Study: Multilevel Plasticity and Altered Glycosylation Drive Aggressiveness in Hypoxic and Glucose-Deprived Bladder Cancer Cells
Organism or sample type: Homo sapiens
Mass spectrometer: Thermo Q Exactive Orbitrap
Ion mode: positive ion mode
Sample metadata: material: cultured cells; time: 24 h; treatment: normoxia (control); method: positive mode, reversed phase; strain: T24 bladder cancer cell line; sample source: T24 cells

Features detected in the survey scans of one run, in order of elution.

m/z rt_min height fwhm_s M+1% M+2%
678.5049 14.81 5.1e5 73 - -
136.0122 14.81 3.9e5 11 - -
569.4743 14.99 4.2e5 306 - -
535.4907 15.12 7.2e5 302 - -
135.9801 15.12 3.9e5 14 - -
136.0167 15.12 3.7e5 66 - -
136.0638 15.19 3.4e5 31 - -
149.0233 15.28 2.8e6 50 - -
136.0169 15.37 3.5e5 34 - -
136.0215 15.46 4.2e7 7 - -
610.1827 15.46 3.7e6 26 56 40
732.5517 15.51 4.0e6 59 45 19
703.5727 15.51 3.0e6 5 44 -
104.1074 15.51 2.8e6 5 - -
706.5362 15.51 1.6e6 81 42 -
758.5668 15.51 1.4e6 167 47 -
782.5648 15.51 7.9e5 4 46 -
704.5208 15.51 7.9e5 46 - -
754.5332 15.51 5.6e5 4 - -
808.5809 15.51 4.7e5 4 - -
75.1005 15.51 4.4e5 5 - -
101.0714 15.51 3.9e5 7 - -
784.5819 15.51 3.9e5 96 - -
128.0819 15.51 3.6e5 8 - -
151.0352 15.53 4.0e6 12 4 14
163.1229 15.53 3.4e6 5 10 -
282.9048 15.53 2.1e6 5 - -
173.0785 15.53 1.8e6 8 8 -
350.8921 15.53 1.6e6 5 - -
296.9708 15.53 1.2e6 5 - -
152.9471 15.53 1.1e6 5 - -
239.9664 15.53 1.0e6 6 12 -
323.9315 15.53 9.1e5 5 - -
193.9737 15.53 8.8e5 5 - -
418.8793 15.53 7.7e5 4 - -
217.1045 15.53 7.6e5 5 - -
280.9929 15.53 6.4e5 5 - -
334.9145 15.53 5.4e5 4 - -
208.0393 15.53 4.6e5 5 - -
480.8500 15.53 4.6e5 4 - -
